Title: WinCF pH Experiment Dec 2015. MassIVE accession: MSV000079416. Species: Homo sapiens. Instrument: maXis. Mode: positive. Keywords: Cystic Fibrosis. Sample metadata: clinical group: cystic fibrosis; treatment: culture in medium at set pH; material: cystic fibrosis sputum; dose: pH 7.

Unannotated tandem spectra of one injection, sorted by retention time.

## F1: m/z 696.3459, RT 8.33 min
peak_list = [(95.0846, 6), (172.1340, 7), (184.0724, 22), (337.2754, 10), (339.2960, 7), (509.4415, 9), (525.1712, 8), (552.5223, 6), (581.2420, 44), (582.2426, 17), (637.3044, 55), (638.3054, 17), (639.3102, 12), (659.2882, 100)]

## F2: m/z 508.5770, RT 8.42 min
peak_list = [(138.0538, 10), (184.0763, 6), (242.2298, 6), (248.1275, 9), (254.2811, 10), (258.2744, 6), (266.1328, 6), (286.3110, 8), (332.3019, 6), (380.7788, 6), (479.4563, 6), (492.4539, 6), (492.5472, 12), (508.5769, 100)]

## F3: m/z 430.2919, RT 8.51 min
peak_list = [(105.0723, 17), (111.1190, 13), (147.0479, 13), (149.0584, 28), (165.0950, 14), (234.1366, 13), (264.2390, 13), (292.3114, 14), (302.2199, 13), (318.1657, 59), (319.1664, 26), (375.3311, 14), (428.3215, 25), (430.2925, 100)]

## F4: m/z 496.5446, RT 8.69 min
peak_list = [(114.0975, 11), (147.1144, 11), (166.0619, 12), (184.0768, 15), (268.3008, 12), (282.3111, 23), (338.3353, 11), (404.3533, 10), (408.3606, 12), (432.3452, 11), (443.8068, 10), (454.2965, 11), (494.5647, 29), (496.5411, 100)]

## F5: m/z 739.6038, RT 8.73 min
peak_list = [(146.9829, 7), (164.0088, 4), (184.0713, 100), (185.0739, 23), (186.0755, 6), (381.2960, 95), (382.2987, 27), (383.3053, 5), (558.4861, 4), (599.5045, 3), (680.4968, 4), (683.4951, 8), (736.5794, 5), (737.5708, 4)]

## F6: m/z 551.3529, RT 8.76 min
peak_list = [(139.0752, 27), (167.0625, 22), (185.0772, 57), (225.0757, 37), (251.0868, 24), (256.2617, 23), (286.3064, 22), (394.4094, 26), (411.3841, 100), (412.3873, 32), (437.2082, 55), (489.3170, 41), (549.3437, 66), (551.3546, 47)]

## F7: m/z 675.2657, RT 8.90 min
peak_list = [(118.0876, 13), (149.0243, 11), (176.1501, 12), (184.0705, 72), (212.1072, 13), (245.2245, 14), (267.1714, 12), (313.2852, 14), (325.2754, 16), (364.2581, 11), (407.1385, 24), (425.3170, 11), (536.5001, 23), (675.2672, 100)]

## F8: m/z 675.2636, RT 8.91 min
peak_list = [(116.0786, 13), (166.0952, 13), (184.0707, 20), (186.0691, 13), (210.1085, 16), (239.2378, 14), (293.1719, 13), (312.1705, 14), (325.1581, 16), (368.3978, 14), (407.1413, 55), (444.2969, 13), (536.5076, 17), (675.2599, 100)]

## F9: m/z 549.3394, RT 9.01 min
peak_list = [(121.0636, 19), (167.0701, 24), (185.0793, 34), (225.0768, 33), (281.1346, 29), (380.3891, 40), (411.3814, 100), (437.2096, 31), (438.2219, 19), (439.2267, 19), (491.3328, 19), (546.3705, 39), (547.3759, 35), (549.3378, 45)]

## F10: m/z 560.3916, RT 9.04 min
peak_list = [(151.0729, 14), (179.0671, 39), (197.0786, 50), (226.1393, 13), (239.0903, 15), (255.1415, 13), (305.1730, 20), (446.2468, 13), (448.2644, 23), (449.2688, 14), (500.3701, 31), (503.3258, 23), (558.3705, 29), (560.3928, 100)]

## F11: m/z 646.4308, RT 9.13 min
peak_list = [(216.0961, 9), (223.0921, 23), (234.1424, 9), (252.2625, 10), (264.2654, 16), (280.1496, 12), (283.1179, 11), (320.1453, 13), (391.1978, 9), (474.2926, 16), (584.3909, 15), (586.4056, 12), (644.4142, 42), (646.4274, 100)]

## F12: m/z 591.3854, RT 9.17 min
peak_list = [(111.1190, 9), (167.1397, 10), (193.2001, 7), (417.2443, 12), (461.2504, 7), (473.3228, 9), (479.2588, 13), (480.2594, 8), (506.2961, 7), (517.3202, 9), (551.1695, 7), (588.5017, 9), (589.3956, 9), (591.3864, 100)]

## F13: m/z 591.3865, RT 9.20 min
peak_list = [(104.1047, 5), (109.0999, 5), (138.0548, 5), (164.0904, 6), (277.1775, 7), (282.2711, 6), (314.2713, 5), (361.1897, 7), (417.2492, 7), (435.3029, 5), (479.2591, 16), (480.2673, 8), (517.3091, 6), (591.3873, 100)]

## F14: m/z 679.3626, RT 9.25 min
peak_list = [(149.0203, 34), (167.0307, 13), (279.1184, 16), (286.3108, 19), (309.1625, 13), (509.1788, 19), (536.5037, 100), (537.5070, 45), (538.5172, 85), (539.5231, 25), (617.4116, 16), (643.2894, 12), (676.6227, 15), (677.4237, 15)]

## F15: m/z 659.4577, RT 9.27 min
peak_list = [(184.0705, 22), (270.3200, 15), (287.3115, 12), (292.1472, 24), (293.1673, 15), (302.1443, 12), (391.2904, 12), (465.3232, 17), (577.4539, 16), (578.4485, 13), (598.4153, 13), (599.4379, 20), (613.4033, 14), (659.4589, 100)]

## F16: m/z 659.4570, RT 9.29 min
peak_list = [(147.0783, 27), (184.0718, 49), (215.1527, 26), (223.1392, 31), (246.1458, 55), (279.1106, 25), (286.3097, 25), (292.1541, 56), (310.1617, 39), (509.1995, 29), (599.4359, 50), (642.7104, 29), (657.5515, 28), (659.4495, 100)]

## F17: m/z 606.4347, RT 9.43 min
peak_list = [(125.0746, 18), (217.1198, 24), (304.1510, 36), (322.1625, 100), (323.1655, 24), (336.1782, 28), (364.1681, 25), (388.2863, 18), (425.3925, 35), (434.2890, 44), (435.2937, 24), (494.3091, 26), (604.4139, 18), (606.4362, 54)]

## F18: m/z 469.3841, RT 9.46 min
peak_list = [(119.1095, 6), (120.0808, 22), (166.0840, 16), (196.0705, 6), (226.2486, 31), (227.0849, 6), (244.2567, 6), (254.2826, 13), (255.2884, 8), (269.2475, 17), (322.3471, 9), (327.3120, 8), (350.3721, 6), (469.3853, 100)]

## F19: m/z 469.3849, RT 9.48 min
peak_list = [(120.0821, 8), (166.0835, 7), (226.2500, 16), (227.2491, 5), (241.2113, 8), (244.2628, 14), (254.2815, 9), (269.2462, 10), (270.2464, 5), (394.3747, 5), (425.3710, 5), (450.4323, 7), (466.5370, 5), (469.3858, 100)]

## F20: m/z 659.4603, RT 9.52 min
peak_list = [(110.0757, 15), (223.1314, 15), (269.1475, 23), (272.2216, 15), (311.2525, 24), (335.1965, 29), (350.2545, 19), (353.2037, 21), (380.3052, 19), (487.3130, 15), (577.4527, 20), (599.4371, 35), (657.6038, 15), (659.4609, 100)]

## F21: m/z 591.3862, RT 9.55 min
peak_list = [(145.9965, 17), (177.0855, 10), (193.0482, 12), (211.0566, 20), (213.0744, 43), (269.1339, 12), (479.2605, 14), (480.2609, 12), (481.2843, 9), (531.3537, 11), (535.3286, 18), (546.3585, 15), (589.4042, 12), (591.3864, 100)]

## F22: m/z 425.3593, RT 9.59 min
peak_list = [(113.0553, 4), (124.0763, 3), (137.1312, 3), (172.1680, 4), (175.1444, 3), (280.2975, 4), (283.1970, 3), (308.3311, 3), (311.2268, 3), (324.0160, 3), (396.2401, 4), (408.4214, 3), (420.8482, 3), (425.3583, 100)]

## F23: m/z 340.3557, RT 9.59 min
peak_list = [(95.0905, 5), (97.0995, 6), (100.0798, 7), (107.0829, 5), (130.1201, 5), (149.1406, 6), (184.0711, 7), (252.2633, 6), (270.3137, 7), (296.1423, 5), (296.2881, 5), (297.1613, 7), (338.3778, 5), (340.3548, 100)]

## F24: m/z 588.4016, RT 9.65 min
peak_list = [(139.0701, 20), (151.0401, 15), (177.0522, 17), (193.0470, 46), (211.0576, 66), (213.0722, 100), (215.1145, 13), (231.0896, 15), (479.2704, 17), (480.2645, 13), (531.3690, 13), (545.3528, 77), (546.3626, 33), (586.4164, 15)]

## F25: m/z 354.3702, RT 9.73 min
peak_list = [(98.0714, 9), (100.0817, 9), (102.0905, 11), (121.1006, 9), (125.0001, 37), (141.0903, 8), (184.0718, 100), (185.0748, 12), (219.1098, 10), (264.2665, 41), (265.2725, 17), (284.2914, 36), (299.3137, 10), (354.3689, 64)]

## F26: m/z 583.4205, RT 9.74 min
peak_list = [(101.0725, 9), (137.1001, 8), (151.0719, 8), (161.0583, 13), (179.0678, 18), (205.1646, 9), (207.0643, 31), (225.0743, 100), (226.0720, 17), (267.1274, 11), (282.2943, 9), (286.3132, 10), (581.3704, 18), (583.4280, 10)]

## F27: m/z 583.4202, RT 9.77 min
peak_list = [(151.0765, 8), (161.0575, 14), (179.0672, 22), (197.0818, 12), (207.0640, 30), (219.1742, 9), (225.0742, 100), (227.0771, 8), (243.0779, 10), (264.1273, 10), (267.1160, 10), (281.1361, 9), (282.3104, 9), (581.3725, 9)]

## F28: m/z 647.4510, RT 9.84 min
peak_list = [(109.1019, 9), (184.0841, 8), (264.2665, 100), (264.3111, 23), (265.2708, 16), (282.2773, 29), (283.2787, 9), (535.3153, 9), (544.3529, 8), (589.4746, 8), (644.5268, 11), (644.6035, 11), (645.6019, 9), (647.4520, 94)]

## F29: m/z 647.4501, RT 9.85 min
peak_list = [(133.0938, 7), (264.2661, 100), (265.2739, 9), (280.2573, 7), (282.2760, 24), (283.2791, 11), (507.4306, 9), (517.3077, 8), (535.3258, 14), (604.4797, 8), (630.6228, 12), (644.5936, 15), (645.4360, 7), (647.4481, 80)]

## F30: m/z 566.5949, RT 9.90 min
peak_list = [(111.1171, 17), (247.2495, 14), (266.2824, 19), (282.3134, 38), (283.3159, 25), (425.3989, 21), (433.3143, 16), (518.4098, 15), (520.5790, 100), (521.2879, 15), (521.5848, 46), (548.5823, 20), (564.4246, 31), (564.6064, 19)]
